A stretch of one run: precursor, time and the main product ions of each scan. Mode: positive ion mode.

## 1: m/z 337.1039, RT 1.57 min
strong (>30%): 337.108
medium (5-30%): 101.061 193.117 207.132 212.914 219.072 257.243 268.117 323.211 324.137 335.182
weak (<5%): 219.178

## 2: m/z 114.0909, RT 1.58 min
strong (>30%): 99.532 114.092

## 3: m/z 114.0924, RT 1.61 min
strong (>30%): 114.093
medium (5-30%): 82.540

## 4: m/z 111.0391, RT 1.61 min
strong (>30%): 79.015 87.006 88.021 91.025 96.009 97.027 98.016 99.013

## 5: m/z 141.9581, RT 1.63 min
strong (>30%): 83.086 99.044 100.951 120.048 121.970
medium (5-30%): 102.032

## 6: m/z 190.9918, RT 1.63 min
strong (>30%): 99.078 120.982 129.070 149.967 154.968 166.982 167.975 175.151 190.992
medium (5-30%): 121.990 168.140
weak (<5%): 125.983

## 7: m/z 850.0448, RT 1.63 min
strong (>30%): 153.002 232.917 807.995 809.014 850.053
medium (5-30%): 161.121 165.948 175.989 223.930 227.934 229.956 247.933 339.351 384.833 407.829 559.504 593.074 617.128 739.136 774.425 808.426 829.681

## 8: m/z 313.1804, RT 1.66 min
strong (>30%): 97.066 122.071 149.059 159.003 174.954 253.200 256.262 257.253 266.187 271.860 273.949 275.016 292.046 293.212 313.185

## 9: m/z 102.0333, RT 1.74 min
strong (>30%): 79.018 88.022 91.025
medium (5-30%): 100.028

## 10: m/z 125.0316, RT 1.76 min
strong (>30%): 102.030 102.972 113.035

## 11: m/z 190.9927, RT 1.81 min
strong (>30%): 95.084 138.988 149.965 167.977 168.985
medium (5-30%): 105.961 125.985 139.983 143.998

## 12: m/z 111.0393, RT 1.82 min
strong (>30%): 79.022 87.004 88.022 93.071 97.011 100.028

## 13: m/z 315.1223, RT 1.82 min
strong (>30%): 105.039 149.062 228.905 233.967 257.243 275.089
medium (5-30%): 91.053 107.091 149.175 186.919 268.970 299.296

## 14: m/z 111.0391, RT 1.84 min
strong (>30%): 96.011 97.031 99.015 100.036 100.064 102.040
medium (5-30%): 99.851

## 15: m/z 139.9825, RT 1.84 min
strong (>30%): 98.955 115.968 117.964 139.981
medium (5-30%): 80.942 82.024 95.049 95.084 102.970 110.940 116.966 121.028

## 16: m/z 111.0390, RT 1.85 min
strong (>30%): 87.004 88.021 96.010 97.027 99.013 100.034
medium (5-30%): 93.038 101.009 107.883

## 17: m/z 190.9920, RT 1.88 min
strong (>30%): 125.961 125.983 139.988 157.997 167.978 172.985
medium (5-30%): 149.965 168.979

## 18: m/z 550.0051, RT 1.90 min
strong (>30%): 133.973 166.938 187.082 247.933 256.125 267.008 268.029 318.929 321.924 325.008 339.128 345.092 472.948 478.859 525.995 526.987 527.497
medium (5-30%): 153.063 354.244 362.936 506.810 531.496

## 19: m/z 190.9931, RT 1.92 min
strong (>30%): 139.977 167.981 168.977
medium (5-30%): 97.991 98.959 108.941 125.985 136.046 138.983 155.003 162.010 166.987 167.808 168.019
weak (<5%): 176.068

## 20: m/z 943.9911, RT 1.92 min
strong (>30%): 943.991
medium (5-30%): 99.084 265.147 376.779 492.259 518.888 550.782 566.944 574.948 617.853 808.052 857.202 893.674 901.846 922.989 926.986
weak (<5%): 754.734 911.046 925.848

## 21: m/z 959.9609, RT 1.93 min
strong (>30%): 237.073 410.938 440.536 462.484 469.168 741.121 825.957 957.998 959.972
medium (5-30%): 264.939 459.935 531.687 613.793 663.797 677.973 808.674 845.375 942.893 950.993
weak (<5%): 214.160 293.239

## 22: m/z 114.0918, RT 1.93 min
strong (>30%): 92.521 114.090

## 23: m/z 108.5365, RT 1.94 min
strong (>30%): 89.939 95.010 96.011 98.010
medium (5-30%): 77.001 90.947

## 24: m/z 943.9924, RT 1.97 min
strong (>30%): 943.987
medium (5-30%): 289.067 388.429 392.239 504.008 516.749 542.861 653.832 714.133 731.826 741.592 769.751 771.683 844.127 868.320 894.536 928.512 938.205
weak (<5%): 330.157 531.733

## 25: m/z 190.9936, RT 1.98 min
strong (>30%): 84.959 115.953 143.877 166.972 167.975 168.989
medium (5-30%): 86.966 97.957 107.926 125.985 139.983 149.978 154.998

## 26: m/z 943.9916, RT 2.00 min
strong (>30%): 943.989
medium (5-30%): 330.872 348.988 353.010 377.938 469.199 541.926 564.008 607.177 665.658 685.900 737.160 767.607 774.131 781.889 803.048 871.445 925.504
weak (<5%): 919.858 932.703

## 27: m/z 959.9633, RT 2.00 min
strong (>30%): 959.970
medium (5-30%): 350.974 378.259 387.470 449.831 461.800 512.667 594.930 642.773 690.709 693.057 702.003 713.947 799.643 806.900 844.399 847.620 854.841 899.305 919.544 949.970 957.996

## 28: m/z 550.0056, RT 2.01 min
strong (>30%): 133.969 175.041 184.948 274.841 348.936 359.962 375.680 376.193 385.449 439.473 452.196 456.531 471.497 501.868 518.468 526.990 527.503 528.013 529.484 531.994
medium (5-30%): 451.148 536.985

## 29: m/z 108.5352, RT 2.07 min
strong (>30%): 79.053 86.003 89.964 96.003

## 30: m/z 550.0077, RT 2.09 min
strong (>30%): 115.961 133.975 179.109 247.936 336.964 473.943 507.240 518.984 526.511 526.992 527.492 531.497 536.990 538.479 540.497
medium (5-30%): 222.956 227.916 433.182 453.922 489.031 491.091 523.950

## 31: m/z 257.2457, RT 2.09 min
strong (>30%): 111.111 135.117 175.117 184.967 187.163 213.846 224.997 235.033 239.162 257.246
medium (5-30%): 245.805

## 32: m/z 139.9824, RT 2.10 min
strong (>30%): 82.024 95.043 98.952 102.972 116.966 118.935 139.981
medium (5-30%): 84.957

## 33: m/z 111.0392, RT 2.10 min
strong (>30%): 87.003 90.120 96.011 99.009

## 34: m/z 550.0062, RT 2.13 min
strong (>30%): 115.957 140.994 232.947 245.940 247.032 247.936 313.211 395.988 488.328 509.010 510.015 522.459 526.990 527.499 528.844 531.513
medium (5-30%): 389.939 396.803 452.948 510.150 530.505 536.820

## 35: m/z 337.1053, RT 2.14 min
strong (>30%): 337.102
medium (5-30%): 237.058 261.052 292.947 320.291

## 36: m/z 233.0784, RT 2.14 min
strong (>30%): 189.061 233.075
medium (5-30%): 147.012 155.015 171.977 200.063 202.050 212.012 215.057 216.938

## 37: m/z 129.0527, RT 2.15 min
strong (>30%): 98.514 107.518 119.015

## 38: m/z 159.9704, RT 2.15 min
strong (>30%): 131.968 133.064 141.954 159.970
medium (5-30%): 97.987 99.986 118.046 123.083 142.955 143.000

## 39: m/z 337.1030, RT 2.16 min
strong (>30%): 337.105
medium (5-30%): 109.107 128.105 141.098 197.038 203.171 207.066 209.116 245.267 275.257 308.996 311.742 314.042 314.211 328.681 334.262
weak (<5%): 165.089 245.071

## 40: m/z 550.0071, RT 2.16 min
strong (>30%): 526.991 527.985 532.017
medium (5-30%): 115.960 191.904 200.947 249.058 255.064 301.929 305.936 339.908 339.941 374.052 476.799 479.277 493.142 494.944 507.992 531.498 540.506 545.978 547.610

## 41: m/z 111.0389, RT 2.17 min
strong (>30%): 86.972 88.021 99.011 100.010 103.965

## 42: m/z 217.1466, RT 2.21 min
strong (>30%): 162.005 167.033 176.934 189.997 192.979 194.939

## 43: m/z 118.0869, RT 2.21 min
strong (>30%): 118.088
medium (5-30%): 103.416

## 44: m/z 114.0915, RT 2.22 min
strong (>30%): 83.037 114.092

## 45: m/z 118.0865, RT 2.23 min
strong (>30%): 99.946 118.086

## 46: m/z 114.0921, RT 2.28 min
strong (>30%): 114.091
medium (5-30%): 95.080

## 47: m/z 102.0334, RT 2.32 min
strong (>30%): 79.018 84.957 88.023 88.037 102.034
medium (5-30%): 97.023 97.988

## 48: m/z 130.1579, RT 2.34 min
strong (>30%): 99.012 110.016 113.131 130.162
medium (5-30%): 101.863 106.964 113.965

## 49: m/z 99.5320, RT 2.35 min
strong (>30%): 79.519 81.520 90.522 96.013 97.027 99.529

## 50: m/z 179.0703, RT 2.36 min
strong (>30%): 91.937 111.966 119.085 133.062 141.961 150.017 162.000 162.020 167.985 179.067
medium (5-30%): 159.970 161.055

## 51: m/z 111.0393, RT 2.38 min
strong (>30%): 79.016 83.048 87.002 96.009 99.012 100.032 108.017
medium (5-30%): 107.024

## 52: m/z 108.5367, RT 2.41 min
strong (>30%): 87.007 87.018 89.076 90.945 107.020

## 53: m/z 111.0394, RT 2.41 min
strong (>30%): 87.003 99.015
medium (5-30%): 98.930 99.875

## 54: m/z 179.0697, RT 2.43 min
strong (>30%): 121.030 123.048 139.969 148.048 150.019 159.965 160.156 161.059
medium (5-30%): 97.101

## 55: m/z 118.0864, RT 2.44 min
strong (>30%): 118.086
medium (5-30%): 116.964 117.061 118.114

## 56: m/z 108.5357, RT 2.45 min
strong (>30%): 87.006 89.962 90.947 96.005 98.018 102.928 105.018
medium (5-30%): 100.917

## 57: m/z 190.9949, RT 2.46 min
strong (>30%): 84.957 120.977 139.983 163.032 166.985 167.977 172.958
medium (5-30%): 145.088

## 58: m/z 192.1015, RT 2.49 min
strong (>30%): 192.103
medium (5-30%): 108.955 133.930 139.006 149.975 150.094 151.031 151.934 154.963 167.977 169.978 172.964 172.985 174.100 175.098 175.965 177.106

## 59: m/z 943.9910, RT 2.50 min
strong (>30%): 467.065 526.898 723.460 941.478 943.988
medium (5-30%): 301.215 338.842 457.810 467.787 490.848 565.955 605.038 697.139 714.893 728.876 765.680 771.937 824.221 902.007 907.078 921.981 926.030

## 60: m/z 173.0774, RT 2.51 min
strong (>30%): 84.959 95.084 127.036 131.930 132.007 150.011 173.077
medium (5-30%): 132.082 150.821

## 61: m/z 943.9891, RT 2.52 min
strong (>30%): 943.990
medium (5-30%): 254.109 281.055 310.287 327.384 355.963 498.999 575.997 583.070 585.867 638.154 690.855 691.017 740.948 755.865 758.600 833.745 885.414 915.569 921.975 940.977 941.502

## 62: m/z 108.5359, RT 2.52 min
strong (>30%): 98.512
medium (5-30%): 87.005

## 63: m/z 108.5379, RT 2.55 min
strong (>30%): 98.512
medium (5-30%): 77.499 97.516 100.036 100.153 100.326
weak (<5%): 84.529

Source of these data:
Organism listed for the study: Homo sapiens
Acquired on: maXis
Sample: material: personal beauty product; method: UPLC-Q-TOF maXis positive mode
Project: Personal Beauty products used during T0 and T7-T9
